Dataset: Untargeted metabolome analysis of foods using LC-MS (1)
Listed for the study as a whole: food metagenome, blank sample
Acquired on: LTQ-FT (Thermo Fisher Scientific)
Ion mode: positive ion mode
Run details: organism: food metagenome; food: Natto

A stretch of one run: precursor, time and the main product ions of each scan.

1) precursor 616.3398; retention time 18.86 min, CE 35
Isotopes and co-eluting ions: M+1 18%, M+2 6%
{"msms": [[211.2145, 136], [239.1560, 145], [256.2676, 92], [361.2994, 120], [460.2928, 87], [469.3052, 99], [497.4782, 157], [498.4959, 81], [501.3353, 82], [515.4709, 394], [537.3931, 148], [554.4151, 942], [572.2385, 178], [581.3727, 66], [586.5303, 65], [597.6862, 108], [598.4713, 709], [599.4196, 1000]]}

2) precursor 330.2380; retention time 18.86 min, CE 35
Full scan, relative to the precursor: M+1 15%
{"msms": [[130.0285, 44], [153.1432, 69], [154.0616, 69], [181.1629, 78], [199.0959, 67], [217.1981, 873], [243.1311, 880], [266.1819, 43], [294.3306, 37], [295.2922, 114], [312.2286, 1000], [313.3774, 63]]}

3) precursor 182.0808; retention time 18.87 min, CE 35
{"msms": [[136.0870, 174], [164.9818, 1000]]}

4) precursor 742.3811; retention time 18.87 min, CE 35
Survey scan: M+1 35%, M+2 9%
{"msms": [[496.3990, 131], [497.3754, 60], [514.3621, 1000], [724.5572, 104], [725.4429, 159]]}

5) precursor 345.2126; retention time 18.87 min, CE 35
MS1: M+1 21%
{"msms": [[129.9197, 237], [147.0207, 1000], [175.1291, 63], [197.0501, 50], [199.0647, 53], [232.1161, 165], [245.1708, 99], [246.1445, 30], [251.1414, 33], [285.2794, 31], [310.2059, 118], [327.2710, 179], [328.1915, 116], [336.2983, 75], [336.9836, 43]]}

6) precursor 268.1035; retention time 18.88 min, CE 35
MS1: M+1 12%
{"msms": [[135.9679, 1000], [136.9814, 33]]}

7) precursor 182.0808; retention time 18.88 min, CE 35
{"msms": [[136.0427, 157], [164.9704, 1000]]}

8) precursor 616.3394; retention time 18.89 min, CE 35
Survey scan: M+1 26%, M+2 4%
{"msms": [[211.1219, 109], [239.1625, 117], [256.1722, 74], [361.2723, 96], [460.4025, 76], [469.2615, 105], [487.3976, 40], [497.3896, 157], [498.3934, 43], [501.4614, 44], [515.4197, 281], [537.3438, 148], [554.4313, 1000], [572.5129, 177], [580.4000, 42], [581.4636, 69], [598.3406, 683], [599.4109, 830]]}

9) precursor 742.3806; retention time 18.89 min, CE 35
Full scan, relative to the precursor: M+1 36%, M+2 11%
{"msms": [[496.3585, 144], [497.4443, 85], [514.3578, 1000], [724.4844, 85], [725.4755, 147]]}

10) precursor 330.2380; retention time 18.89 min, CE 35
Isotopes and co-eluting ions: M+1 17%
{"msms": [[130.0226, 36], [153.1280, 74], [154.0950, 54], [181.1589, 63], [199.0682, 83], [217.0826, 889], [241.1721, 50], [243.2561, 830], [294.1757, 34], [295.2575, 112], [312.2075, 1000], [313.2198, 95], [320.9150, 76]]}

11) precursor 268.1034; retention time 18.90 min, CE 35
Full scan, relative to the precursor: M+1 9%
{"msms": [[135.9951, 1000]]}

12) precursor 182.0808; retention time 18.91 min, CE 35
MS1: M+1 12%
{"msms": [[135.9948, 167], [164.9549, 1000]]}

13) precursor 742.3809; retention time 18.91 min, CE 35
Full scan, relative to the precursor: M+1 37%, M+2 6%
{"msms": [[496.3989, 127], [497.4105, 73], [514.3640, 1000], [724.4960, 111], [725.5686, 172]]}

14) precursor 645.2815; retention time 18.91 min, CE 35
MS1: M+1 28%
{"msms": [[373.2228, 206], [430.2459, 523], [463.2615, 124], [464.3009, 54], [480.2870, 113], [481.2121, 193], [498.2785, 198], [516.4542, 30], [530.5553, 37], [583.3023, 37], [592.1955, 221], [593.4055, 79], [609.4460, 103], [610.3101, 188], [611.4161, 65], [626.5658, 67], [627.3291, 708], [628.3431, 1000]]}

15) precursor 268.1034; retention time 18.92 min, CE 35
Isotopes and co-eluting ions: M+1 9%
{"msms": [[135.9210, 875], [136.9154, 1000], [251.1582, 206]]}

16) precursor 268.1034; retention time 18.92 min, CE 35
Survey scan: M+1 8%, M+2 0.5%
{"msms": [[135.9401, 1000]]}

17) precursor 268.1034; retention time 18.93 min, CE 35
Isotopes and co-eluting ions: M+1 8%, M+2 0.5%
{"msms": [[135.9669, 833], [136.9879, 1000], [251.1629, 125]]}

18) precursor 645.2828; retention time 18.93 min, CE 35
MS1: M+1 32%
{"msms": [[370.1472, 46], [373.2364, 250], [430.3476, 552], [463.2421, 146], [464.1622, 83], [480.2721, 148], [481.2131, 365], [498.2636, 263], [565.5212, 36], [575.3136, 45], [592.3703, 184], [593.3995, 69], [609.5391, 158], [610.3633, 253], [611.2979, 53], [626.7053, 151], [627.4018, 991], [628.3432, 1000]]}

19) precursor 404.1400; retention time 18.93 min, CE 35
{"msms": [[216.1882, 59], [217.1292, 31], [234.0760, 161], [268.1727, 41], [288.2570, 149], [289.2049, 31], [291.2701, 33], [299.1365, 350], [368.1828, 54], [369.2522, 50], [386.2830, 1000], [387.3376, 126], [394.8595, 51]]}

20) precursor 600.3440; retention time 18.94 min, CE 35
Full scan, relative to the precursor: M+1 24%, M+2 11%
{"msms": [[211.1434, 104], [228.1362, 47], [239.1905, 110], [256.0997, 76], [345.2596, 101], [444.3578, 103], [453.3848, 44], [457.4142, 51], [481.4337, 178], [499.5020, 316], [521.3279, 103], [538.4080, 1000], [556.4011, 181], [564.4102, 44], [565.4161, 45], [581.3494, 103], [582.4335, 440], [583.4280, 749]]}

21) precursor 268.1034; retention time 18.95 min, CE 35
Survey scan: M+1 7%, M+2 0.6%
{"msms": [[135.9806, 902], [136.9604, 1000], [251.2062, 148]]}

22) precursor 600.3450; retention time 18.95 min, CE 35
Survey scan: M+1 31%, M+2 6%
{"msms": [[211.2021, 133], [239.1617, 100], [256.2235, 84], [345.2607, 79], [444.2969, 113], [457.3848, 47], [481.3817, 137], [482.2743, 47], [499.4638, 311], [521.4931, 120], [538.5124, 1000], [539.4796, 49], [556.4459, 128], [564.5016, 39], [565.4529, 49], [581.3759, 65], [582.4661, 517], [583.4424, 818]]}

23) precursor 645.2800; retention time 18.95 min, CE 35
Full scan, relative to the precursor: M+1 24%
{"msms": [[373.2266, 274], [412.3615, 31], [430.2401, 493], [446.2653, 36], [463.1852, 133], [464.3659, 100], [480.2241, 65], [481.1938, 300], [498.3838, 257], [566.2432, 34], [592.2807, 191], [593.2165, 78], [609.5048, 102], [610.3060, 220], [611.4037, 33], [627.2703, 899], [628.2810, 1000], [635.6245, 38]]}

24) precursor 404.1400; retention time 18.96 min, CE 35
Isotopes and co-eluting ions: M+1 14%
{"msms": [[216.1781, 71], [217.0619, 45], [234.0146, 129], [288.1962, 180], [289.3453, 58], [291.2463, 34], [299.2033, 431], [368.3108, 58], [369.3419, 45], [386.1439, 1000], [387.2763, 138], [394.7038, 65]]}

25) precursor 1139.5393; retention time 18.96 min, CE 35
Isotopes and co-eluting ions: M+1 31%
{"msms": [[511.3773, 48], [864.4442, 51], [881.5374, 799], [992.6520, 51], [1010.6602, 192], [1104.6460, 43], [1121.5876, 1000], [1122.5957, 120]]}

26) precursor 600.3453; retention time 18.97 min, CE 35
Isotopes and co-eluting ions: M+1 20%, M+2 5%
{"msms": [[211.1962, 132], [228.2811, 53], [239.0748, 82], [256.2464, 76], [345.2648, 96], [424.4067, 41], [444.3052, 104], [457.5368, 44], [481.4338, 204], [499.4872, 330], [521.4201, 115], [538.4561, 1000], [539.3697, 48], [556.4590, 120], [565.3038, 47], [581.4823, 83], [582.4739, 425], [583.4139, 815]]}

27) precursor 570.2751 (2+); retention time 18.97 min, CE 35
{"msms": [[354.3008, 120], [432.8107, 36], [441.3892, 1000], [466.0204, 36], [528.3759, 747], [529.4506, 89], [551.4230, 35], [552.6590, 140], [561.3401, 77], [594.2918, 317], [595.2254, 48], [612.4736, 41], [656.3602, 127], [881.5374, 53]]}

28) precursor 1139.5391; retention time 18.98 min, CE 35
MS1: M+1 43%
{"msms": [[511.4326, 43], [864.5321, 61], [881.5435, 770], [992.6063, 54], [1010.6392, 204], [1104.5812, 33], [1121.5818, 1000], [1122.5693, 123]]}

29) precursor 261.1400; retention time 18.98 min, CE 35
{"msms": [[85.9353, 148], [129.0016, 70], [130.0058, 77], [146.9833, 164], [148.0414, 1000], [242.0615, 62], [243.1170, 429], [244.0930, 174]]}

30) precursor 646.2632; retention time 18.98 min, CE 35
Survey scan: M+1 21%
{"msms": [[356.2892, 89], [373.2247, 585], [430.2798, 283], [431.3604, 72], [436.2608, 72], [463.1893, 207], [464.2586, 305], [481.2550, 739], [482.2703, 183], [499.2845, 247], [545.3142, 112], [592.2938, 130], [593.3986, 140], [610.3534, 421], [611.3148, 261], [627.4819, 454], [628.3578, 1000], [629.3689, 386]]}

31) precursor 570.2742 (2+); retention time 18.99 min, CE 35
{"msms": [[354.2246, 134], [441.3688, 1000], [466.1656, 51], [528.3585, 679], [529.4158, 94], [552.4709, 91], [561.2342, 62], [594.2492, 250], [595.2642, 56], [612.3226, 47], [656.4561, 110], [881.5276, 55]]}

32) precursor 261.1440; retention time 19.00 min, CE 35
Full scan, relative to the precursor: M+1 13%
{"msms": [[85.9319, 134], [129.0583, 53], [129.9430, 44], [146.9465, 93], [148.0408, 1000], [215.0440, 34], [243.0308, 306], [244.0984, 84]]}

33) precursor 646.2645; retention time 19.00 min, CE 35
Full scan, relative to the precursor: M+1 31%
{"msms": [[356.2028, 83], [373.3180, 684], [430.2335, 337], [463.1808, 199], [464.2643, 305], [481.2682, 1000], [482.3282, 172], [498.4974, 90], [499.2878, 325], [545.2335, 257], [575.3393, 104], [592.3156, 104], [593.3046, 135], [610.4297, 457], [611.3583, 203], [627.3856, 326], [628.3476, 979], [629.4157, 309]]}

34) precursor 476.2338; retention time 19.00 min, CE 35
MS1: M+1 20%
{"msms": [[208.0766, 57], [217.0718, 123], [225.1104, 135], [234.1661, 78], [235.1267, 191], [242.0922, 774], [258.0424, 94], [276.0541, 76], [312.2754, 45], [330.2434, 42], [344.2094, 62], [363.1673, 61], [371.2518, 751], [440.1786, 63], [441.2312, 83], [457.6638, 215], [458.3334, 1000], [459.2102, 194]]}

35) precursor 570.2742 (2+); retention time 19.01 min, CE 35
{"msms": [[354.1847, 123], [441.4916, 1000], [442.3666, 36], [466.2546, 34], [528.3728, 622], [529.4604, 107], [552.4573, 56], [553.1066, 44], [561.3973, 60], [594.2371, 205], [595.3333, 56], [612.3688, 52], [656.4848, 107], [881.6128, 49]]}

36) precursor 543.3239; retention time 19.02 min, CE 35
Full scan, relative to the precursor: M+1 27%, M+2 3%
{"msms": [[185.0392, 31], [203.1066, 30], [254.1921, 31], [313.3212, 64], [323.2969, 47], [324.2416, 115], [341.2751, 1000], [342.2467, 133], [359.4091, 55], [430.3162, 58], [438.4410, 124], [456.4238, 133], [481.5005, 114], [525.3909, 471], [526.3640, 91], [534.6000, 53]]}

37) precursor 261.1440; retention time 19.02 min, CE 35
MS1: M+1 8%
{"msms": [[86.0379, 148], [129.9895, 42], [147.8990, 1000], [243.0251, 275], [244.1332, 51]]}

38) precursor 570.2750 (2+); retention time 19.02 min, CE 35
{"msms": [[354.2044, 144], [432.8372, 42], [441.4172, 1000], [466.1457, 41], [528.3293, 680], [529.4396, 77], [552.4975, 116], [594.2525, 272], [595.2160, 47], [612.2256, 53], [656.5230, 112], [881.5171, 43]]}

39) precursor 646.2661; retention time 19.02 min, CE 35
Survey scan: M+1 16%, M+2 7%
{"msms": [[226.1589, 104], [353.1945, 104], [356.2178, 92], [373.1559, 756], [430.2460, 238], [463.2192, 244], [464.3018, 324], [481.2335, 902], [482.2635, 244], [499.3871, 316], [545.2435, 158], [565.2466, 81], [593.3123, 160], [610.3200, 660], [611.3322, 387], [627.3968, 215], [628.3432, 1000], [629.2577, 344]]}

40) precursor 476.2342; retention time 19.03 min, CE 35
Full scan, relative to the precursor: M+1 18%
{"msms": [[217.0272, 156], [225.1261, 176], [234.2785, 45], [235.1628, 140], [240.1288, 60], [242.0599, 683], [258.1067, 267], [276.0944, 152], [311.9805, 105], [330.2211, 140], [363.2382, 70], [371.2192, 727], [440.1714, 105], [441.3484, 104], [457.4558, 293], [458.2663, 1000], [459.3611, 220], [466.9792, 53]]}

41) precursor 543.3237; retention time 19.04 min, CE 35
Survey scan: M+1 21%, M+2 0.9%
{"msms": [[299.3277, 34], [313.2231, 63], [323.3184, 68], [324.2821, 134], [341.2653, 1000], [342.3478, 128], [359.3196, 57], [438.3976, 98], [456.4650, 175], [481.4960, 91], [525.4393, 479], [526.3912, 93], [534.6143, 37]]}

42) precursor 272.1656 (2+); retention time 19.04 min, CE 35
{"msms": [[85.9428, 42], [156.9796, 81], [185.0233, 214], [263.1200, 44], [341.3430, 36], [359.2740, 682], [430.3044, 1000], [431.2500, 37]]}

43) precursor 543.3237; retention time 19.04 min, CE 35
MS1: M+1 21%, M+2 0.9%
{"msms": [[184.9405, 31], [203.0740, 47], [313.3314, 81], [323.2662, 53], [324.2161, 127], [325.2848, 39], [341.3021, 1000], [342.2537, 352], [438.2845, 83], [439.4149, 47], [456.3918, 129], [457.3831, 74], [481.4266, 77], [482.4783, 37], [525.4365, 398], [526.3993, 237], [527.4803, 35]]}

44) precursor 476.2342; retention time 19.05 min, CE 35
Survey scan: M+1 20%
{"msms": [[217.0664, 110], [225.0878, 73], [235.0254, 148], [240.1443, 105], [241.3004, 88], [242.1583, 502], [258.0704, 434], [276.1262, 250], [312.1735, 205], [329.2781, 66], [330.1537, 175], [363.1502, 75], [371.1798, 642], [440.2352, 137], [441.3965, 92], [457.5190, 251], [458.2823, 1000], [459.3723, 183]]}

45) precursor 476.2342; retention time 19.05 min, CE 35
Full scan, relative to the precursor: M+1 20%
{"msms": [[217.0210, 107], [235.0561, 532], [242.0871, 101], [243.1190, 167], [258.1193, 88], [276.1160, 80], [312.0872, 54], [330.1531, 158], [363.1117, 32], [364.1643, 33], [371.1744, 92], [441.3109, 54], [458.2448, 250], [459.2521, 1000]]}

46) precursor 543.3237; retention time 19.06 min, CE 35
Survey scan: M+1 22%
{"msms": [[185.0547, 38], [203.1659, 31], [313.2819, 69], [323.2957, 51], [324.2089, 100], [341.2739, 1000], [342.3367, 106], [359.3947, 37], [438.4123, 106], [456.4117, 167], [481.5071, 84], [525.3759, 411], [526.3265, 47]]}

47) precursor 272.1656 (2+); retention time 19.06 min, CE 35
{"msms": [[85.9599, 41], [156.9823, 81], [184.9460, 236], [341.2826, 44], [359.3334, 729], [430.3500, 1000], [431.3649, 37]]}

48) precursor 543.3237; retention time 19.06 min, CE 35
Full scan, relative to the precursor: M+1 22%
{"msms": [[184.9700, 30], [203.0758, 37], [313.2614, 92], [323.2604, 61], [324.2234, 111], [325.2179, 42], [341.3138, 1000], [342.2061, 291], [359.3703, 51], [438.4025, 92], [456.4503, 131], [457.4468, 41], [481.3765, 80], [525.4379, 320], [526.4149, 201], [527.5202, 38]]}

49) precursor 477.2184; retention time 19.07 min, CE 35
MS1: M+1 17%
{"msms": [[215.1360, 33], [217.1264, 99], [235.1718, 522], [242.1476, 56], [243.1425, 155], [258.0734, 78], [276.1316, 73], [312.1167, 44], [330.2446, 175], [371.1142, 43], [441.2887, 43], [458.4029, 160], [459.2630, 1000]]}

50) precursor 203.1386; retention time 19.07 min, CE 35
{"msms": [[85.9047, 1000], [156.9427, 47], [184.9217, 70]]}

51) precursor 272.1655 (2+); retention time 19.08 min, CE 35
{"msms": [[157.0635, 93], [185.0075, 197], [263.1514, 31], [341.2954, 41], [359.2675, 616], [360.3283, 38], [430.3503, 1000], [431.3416, 66]]}

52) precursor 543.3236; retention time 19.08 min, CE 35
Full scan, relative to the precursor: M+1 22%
{"msms": [[203.0843, 37], [313.3209, 87], [323.3090, 77], [324.2476, 123], [341.2485, 1000], [342.2163, 299], [359.3483, 31], [438.4015, 59], [456.3882, 147], [481.5157, 84], [525.4235, 349], [526.3655, 164]]}

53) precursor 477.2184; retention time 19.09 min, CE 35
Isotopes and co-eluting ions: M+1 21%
{"msms": [[215.2100, 33], [217.0029, 83], [235.0962, 450], [243.1354, 157], [258.0783, 130], [276.0879, 112], [312.1286, 64], [330.1345, 187], [363.1752, 32], [441.3617, 46], [458.3105, 226], [459.2846, 1000]]}

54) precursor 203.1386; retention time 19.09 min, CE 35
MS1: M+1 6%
{"msms": [[86.0210, 1000], [132.0837, 31], [157.0172, 76], [185.0527, 102]]}

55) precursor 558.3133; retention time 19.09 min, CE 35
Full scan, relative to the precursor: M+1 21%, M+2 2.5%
{"msms": [[237.2144, 243], [305.2150, 136], [322.3134, 207], [333.3221, 56], [351.3713, 80], [358.2756, 87], [375.3021, 78], [376.3504, 172], [393.3665, 545], [411.3420, 1000], [442.3006, 126], [459.4628, 56], [506.4028, 66], [523.3937, 385], [524.3297, 96], [539.4515, 56], [540.4310, 114], [541.3599, 539]]}

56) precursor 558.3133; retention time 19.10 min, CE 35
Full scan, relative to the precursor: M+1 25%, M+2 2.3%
{"msms": [[237.1190, 322], [305.2773, 145], [322.3171, 190], [333.2630, 76], [351.2278, 62], [358.2830, 64], [375.3253, 83], [376.3523, 130], [393.2443, 528], [411.3085, 1000], [425.2842, 60], [442.2521, 98], [459.4274, 62], [498.4657, 61], [523.3907, 433], [524.4559, 93], [540.5561, 136], [541.3188, 545]]}

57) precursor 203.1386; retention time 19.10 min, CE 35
{"msms": [[85.9175, 1000], [132.0448, 52], [157.0316, 75], [185.0105, 73]]}

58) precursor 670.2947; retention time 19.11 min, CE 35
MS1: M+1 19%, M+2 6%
{"msms": [[349.1807, 33], [406.2324, 38], [450.3343, 186], [468.2938, 1000], [494.2782, 96], [551.4412, 79], [634.4034, 33], [651.7340, 58], [652.4283, 334]]}

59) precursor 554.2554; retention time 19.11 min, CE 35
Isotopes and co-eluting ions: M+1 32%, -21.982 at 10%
{"msms": [[241.1193, 82], [261.1746, 49], [269.0933, 90], [286.1780, 97], [355.4311, 47], [356.3728, 38], [373.3268, 114], [374.2881, 69], [391.3038, 518], [495.1830, 39], [518.4434, 41], [519.2883, 73], [524.3764, 46], [535.4961, 66], [536.5307, 319], [537.3349, 1000], [538.5101, 90]]}

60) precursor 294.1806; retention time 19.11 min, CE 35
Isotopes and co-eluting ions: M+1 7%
{"msms": [[83.9884, 38], [128.9797, 1000], [146.9718, 64], [231.2486, 56], [276.1377, 710], [277.1671, 861]]}

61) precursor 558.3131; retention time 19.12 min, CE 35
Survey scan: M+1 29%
{"msms": [[220.1625, 51], [237.0420, 244], [305.2442, 150], [322.2935, 236], [351.2534, 62], [358.3253, 117], [359.2817, 75], [375.3105, 69], [376.3575, 151], [393.2969, 460], [411.3264, 1000], [442.2999, 94], [459.4373, 79], [506.1164, 59], [523.2950, 272], [524.2989, 68], [540.6368, 191], [541.4837, 543]]}

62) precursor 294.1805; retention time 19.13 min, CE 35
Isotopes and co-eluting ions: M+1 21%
{"msms": [[83.9804, 35], [128.9814, 1000], [147.0518, 36], [231.1815, 62], [276.1411, 720], [277.1683, 808]]}

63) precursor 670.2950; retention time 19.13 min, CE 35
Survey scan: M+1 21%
{"msms": [[314.1341, 51], [349.2635, 37], [450.3405, 199], [468.2783, 1000], [494.2327, 138], [551.2997, 89], [652.2687, 386]]}

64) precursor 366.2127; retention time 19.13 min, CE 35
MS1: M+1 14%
{"msms": [[109.9287, 95], [155.9784, 1000], [251.1686, 73], [348.2710, 251]]}

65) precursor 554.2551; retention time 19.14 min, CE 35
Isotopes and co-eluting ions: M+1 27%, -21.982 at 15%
{"msms": [[241.1687, 50], [261.1053, 107], [269.1395, 79], [286.2144, 51], [287.1986, 32], [373.2715, 75], [374.3433, 62], [391.3273, 417], [519.3102, 63], [524.3477, 48], [535.3389, 52], [536.3136, 275], [537.3192, 1000], [538.3517, 65]]}

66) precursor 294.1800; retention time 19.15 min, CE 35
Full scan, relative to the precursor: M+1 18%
{"msms": [[83.9769, 38], [128.9664, 1000], [147.0481, 36], [231.2171, 70], [259.1777, 35], [276.1313, 841], [277.2414, 888]]}

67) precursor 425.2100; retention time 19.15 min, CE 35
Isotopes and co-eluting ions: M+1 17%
{"msms": [[128.9036, 61], [207.1962, 59], [213.1559, 61], [218.9578, 54], [237.0854, 108], [250.0727, 130], [276.1340, 212], [277.8918, 186], [294.0879, 1000], [308.3049, 166], [310.3061, 152], [381.3892, 75], [389.2221, 213], [394.2395, 59], [406.4874, 144], [407.3029, 549], [408.3343, 83], [416.2370, 58]]}

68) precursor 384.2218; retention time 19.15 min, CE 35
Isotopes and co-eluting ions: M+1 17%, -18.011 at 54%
{"msms": [[131.9789, 573], [144.9240, 87], [162.8694, 273], [252.9287, 1000], [366.2835, 104]]}

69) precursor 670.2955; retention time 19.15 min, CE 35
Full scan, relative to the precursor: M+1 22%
{"msms": [[314.3011, 32], [349.1523, 34], [406.2817, 32], [450.3765, 200], [468.3768, 1000], [494.2732, 92], [551.4039, 76], [608.2658, 32], [652.2830, 412]]}

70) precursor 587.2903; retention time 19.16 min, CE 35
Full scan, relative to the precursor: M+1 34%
{"msms": [[294.2498, 604], [343.2491, 74], [382.3351, 96], [400.3647, 171], [415.3052, 104], [440.4633, 129], [453.2183, 84], [455.3199, 137], [458.3986, 117], [471.4117, 85], [472.2920, 136], [551.3550, 94], [552.2211, 91], [568.5272, 741], [569.4474, 1000], [570.3902, 209], [577.9103, 247], [578.7686, 126]]}

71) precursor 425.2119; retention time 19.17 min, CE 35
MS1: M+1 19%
{"msms": [[175.1110, 122], [213.0903, 329], [237.1314, 119], [250.0149, 159], [276.2423, 194], [293.2872, 253], [294.1280, 584], [295.1710, 122], [295.9355, 172], [312.1332, 94], [380.3410, 290], [389.2976, 211], [390.2892, 196], [397.8988, 113], [406.4809, 204], [407.2561, 1000], [408.3069, 203], [415.9950, 220]]}

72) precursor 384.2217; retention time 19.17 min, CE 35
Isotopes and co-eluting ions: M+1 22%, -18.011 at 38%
{"msms": [[131.9694, 709], [144.8932, 84], [162.8759, 416], [252.9410, 1000], [348.1588, 33], [365.6824, 59], [366.3622, 135]]}

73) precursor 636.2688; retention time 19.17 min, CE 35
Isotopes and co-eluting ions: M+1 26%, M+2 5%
{"msms": [[244.1892, 39], [288.9231, 108], [307.0184, 77], [325.0809, 1000], [342.7679, 105], [359.2875, 35], [479.4547, 57], [486.8569, 766], [498.4509, 73], [504.8029, 150], [521.2484, 35], [554.9085, 32], [617.4305, 182], [618.4218, 167], [619.2986, 40]]}

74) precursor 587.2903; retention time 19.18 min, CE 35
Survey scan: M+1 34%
{"msms": [[226.1452, 63], [294.1757, 1000], [373.1826, 106], [380.2477, 63], [382.0922, 57], [415.3281, 142], [429.2790, 67], [455.2205, 89], [456.3781, 144], [505.4302, 62], [515.0779, 59], [534.2352, 82], [537.0817, 88], [551.4219, 86], [568.4619, 359], [569.3819, 393], [570.5641, 78], [579.4842, 86]]}
